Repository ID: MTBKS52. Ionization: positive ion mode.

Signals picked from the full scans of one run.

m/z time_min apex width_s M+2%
476.428 16.39 2.1e1 3 -
630.603 16.40 1.2e2 13 -
406.339 16.40 1.0e2 23 -
672.655 16.40 8.5e1 4 -
649.650 16.40 7.9e1 13 -
546.503 16.40 7.6e1 7 -
508.492 16.40 7.2e1 5 -
506.466 16.40 5.6e1 4 -
149.931 16.40 2.0e1 4 -
637.622 16.40 9.8e1 3 -
144.988 16.40 9.7e1 11 -
661.640 16.40 8.0e1 14 -
675.652 16.40 6.4e1 2 -
147.936 16.40 2.4e1 3 -
628.576 16.41 8.1e1 6 -
549.519 16.41 6.0e1 6 -
679.713 16.41 5.3e1 5 -
644.609 16.42 9.1e1 3 -
615.546 16.42 5.3e1 3 -
667.690 16.42 3.9e1 4 -
593.588 16.43 9.5e1 13 -
643.294 16.43 7.7e1 4 -
716.692 16.43 5.9e1 9 -
532.487 16.43 5.7e1 6 -
102.090 16.43 3.0e1 12 -
603.564 16.44 7.8e1 4 -
688.697 16.44 6.9e1 6 -
714.703 16.44 4.5e1 5 -
612.529 16.44 4.0e1 5 -
513.497 16.44 2.5e1 4 -
621.615 16.45 9.9e1 6 -
635.636 16.45 9.2e1 5 -
637.652 16.45 7.9e1 5 -
631.598 16.45 7.6e1 6 -
659.629 16.45 6.9e1 7 -
534.509 16.46 8.9e1 4 -
661.634 16.46 7.3e1 5 -
563.533 16.46 6.0e1 5 -
504.460 16.46 4.2e1 6 -
511.511 16.46 3.8e1 5 -
184.989 16.46 3.5e1 8 -
186.158 16.46 2.0e1 4 -
565.561 16.46 7.6e1 7 -
483.472 16.46 2.4e1 6 -
515.389 16.46 1.4e1 3 -
664.679 16.47 1.1e2 6 -
670.624 16.47 7.3e1 10 -
362.933 16.47 5.9e1 4 -
788.769 16.47 2.8e1 4 -
557.592 16.48 2.5e1 5 -
616.578 16.49 1.2e2 12 -
533.499 16.49 4.5e1 5 -
640.567 16.49 4.2e1 3 -
607.588 16.50 1.1e2 4 -
619.598 16.50 9.3e1 6 -
705.694 16.50 5.4e1 4 -
630.597 16.51 1.0e2 5 -
649.636 16.51 8.8e1 9 -
623.627 16.51 8.4e1 6 -
612.187 16.51 4.8e1 8 -
728.715 16.51 4.6e1 5 -
551.527 16.51 7.5e1 4 -
633.612 16.52 9.2e1 9 -
553.553 16.52 6.4e1 7 -
718.726 16.52 5.8e1 4 -
682.623 16.52 5.1e1 4 -
486.272 16.52 3.0e1 3 -
555.440 16.52 2.1e1 4 -
624.639 16.53 1.1e2 12 -
616.590 16.53 1.1e2 13 -
610.190 16.53 1.0e2 9 -
158.973 16.53 8.2e1 8 -
470.467 16.53 4.1e1 6 -
480.462 16.53 3.7e1 5 -
713.655 16.53 3.7e1 8 -
497.479 16.53 3.4e1 4 -
585.582 16.53 3.3e1 3 -
770.760 16.53 3.2e1 4 -
638.660 16.54 1.1e2 6 -
609.612 16.54 9.6e1 7 -
652.659 16.54 9.0e1 10 -
534.504 16.54 8.1e1 3 -
406.335 16.54 7.4e1 4 -
589.545 16.54 7.3e1 3 -
469.940 16.54 3.3e1 3 -
143.965 16.54 2.1e1 3 -
814.802 16.54 1.9e1 5 -
313.239 16.54 1.9e1 4 -
560.521 16.55 8.8e1 4 -
510.505 16.55 8.2e1 10 -
680.669 16.55 6.7e1 4 -
362.929 16.55 6.2e1 3 -
530.837 16.55 1.5e1 5 -
588.546 16.56 1.1e2 7 -
602.568 16.56 1.0e2 14 -
670.634 16.56 8.3e1 4 -
712.664 16.56 3.5e1 3 -
658.630 16.57 1.0e2 7 -
621.616 16.57 9.4e1 9 -
605.582 16.57 8.5e1 5 -
678.684 16.57 8.3e1 7 -
659.619 16.57 7.0e1 3 -
583.609 16.57 6.1e1 3 -
520.491 16.57 7.6e1 5 -
720.731 16.57 5.7e1 5 -
629.589 16.57 5.6e1 4 -
767.704 16.57 2.0e1 4 -
489.411 16.57 1.9e1 4 -
562.539 16.58 1.1e2 22 -
664.670 16.58 9.9e1 18 -
546.511 16.58 7.7e1 6 -
665.651 16.58 7.0e1 6 -
639.653 16.58 6.9e1 4 -
698.662 16.58 6.6e1 5 -
689.675 16.58 6.3e1 9 -
535.501 16.58 6.2e1 13 -
716.693 16.58 6.0e1 4 -
641.590 16.58 5.0e1 5 -
531.430 16.58 4.5e1 6 -
760.770 16.58 3.7e1 3 -
746.706 16.58 3.3e1 4 -
407.347 16.58 2.1e1 5 -
149.935 16.58 1.8e1 4 -
265.974 16.59 7.2e1 5 -
508.492 16.59 7.2e1 11 -
643.582 16.59 6.2e1 4 -
652.675 16.60 8.1e1 5 -
492.460 16.60 3.3e1 7 -
112.017 16.60 2.4e1 4 -
753.688 16.60 1.6e1 4 -
593.581 16.61 9.6e1 4 -
623.627 16.61 8.5e1 4 -
700.669 16.61 7.8e1 8 -
583.600 16.61 5.9e1 5 -
699.636 16.61 5.6e1 6 -
498.505 16.61 5.2e1 4 -
745.615 16.61 1.7e1 3 -
540.554 16.62 1.0e2 15 -
548.516 16.62 1.0e2 3 -
721.584 16.62 6.2e1 4 -
136.028 16.62 3.2e1 11 -
667.703 16.62 3.0e1 2 -
662.670 16.62 1.2e2 5 -
607.606 16.62 9.1e1 5 -
158.971 16.62 8.7e1 4 -
670.627 16.62 7.0e1 5 -
397.323 16.62 6.1e1 7 -
588.556 16.63 9.8e1 10 -
595.598 16.63 9.2e1 8 -
647.627 16.63 8.5e1 4 -
673.646 16.63 6.9e1 8 -
498.512 16.63 5.1e1 4 -
732.728 16.63 4.7e1 6 -
146.986 16.63 4.4e1 5 -
619.588 16.64 8.5e1 7 -
520.492 16.64 7.3e1 3 -
397.336 16.64 6.0e1 3 -
581.572 16.65 7.5e1 5 -
547.500 16.65 4.2e1 2 -
478.443 16.65 2.7e1 7 -
674.668 16.66 9.1e1 3 -
617.572 16.66 8.2e1 6 -
656.601 16.66 6.0e1 4 -
643.605 16.66 6.0e1 3 -
561.520 16.66 5.7e1 6 -
481.437 16.66 2.6e1 7 -
649.651 16.67 9.0e1 11 -
706.707 16.67 6.7e1 5 -
167.036 16.67 5.0e1 3 -
598.634 16.67 4.9e1 6 -
491.443 16.67 2.3e1 4 -
783.602 16.68 9.7e1 3 -
666.695 16.68 7.6e1 5 -
570.590 16.68 6.2e1 4 -
555.568 16.68 4.2e1 4 -
630.602 16.68 1.2e2 11 -
708.730 16.68 5.3e1 5 -
634.897 16.68 3.9e1 5 -
731.730 16.68 3.7e1 3 -
538.544 16.69 1.1e2 4 -
524.515 16.69 9.4e1 3 -
430.916 16.69 8.7e1 15 -
688.675 16.70 9.0e1 10 -
635.635 16.70 8.8e1 4 -
657.604 16.70 6.4e1 6 -
679.675 16.70 6.1e1 4 -
693.702 16.70 5.7e1 4 -
522.505 16.71 9.3e1 6 -
430.924 16.71 9.3e1 21 -
680.678 16.71 7.5e1 5 -
103.959 16.71 2.1e1 4 -
752.743 16.71 1.9e1 5 -
678.687 16.72 9.2e1 5 -
581.579 16.72 8.4e1 4 -
661.643 16.72 8.4e1 10 -
587.517 16.72 5.1e1 6 -
477.422 16.72 2.5e1 4 -
170.103 16.72 2.2e1 3 -
658.629 16.73 1.1e2 6 -
616.577 16.73 1.0e2 3 -
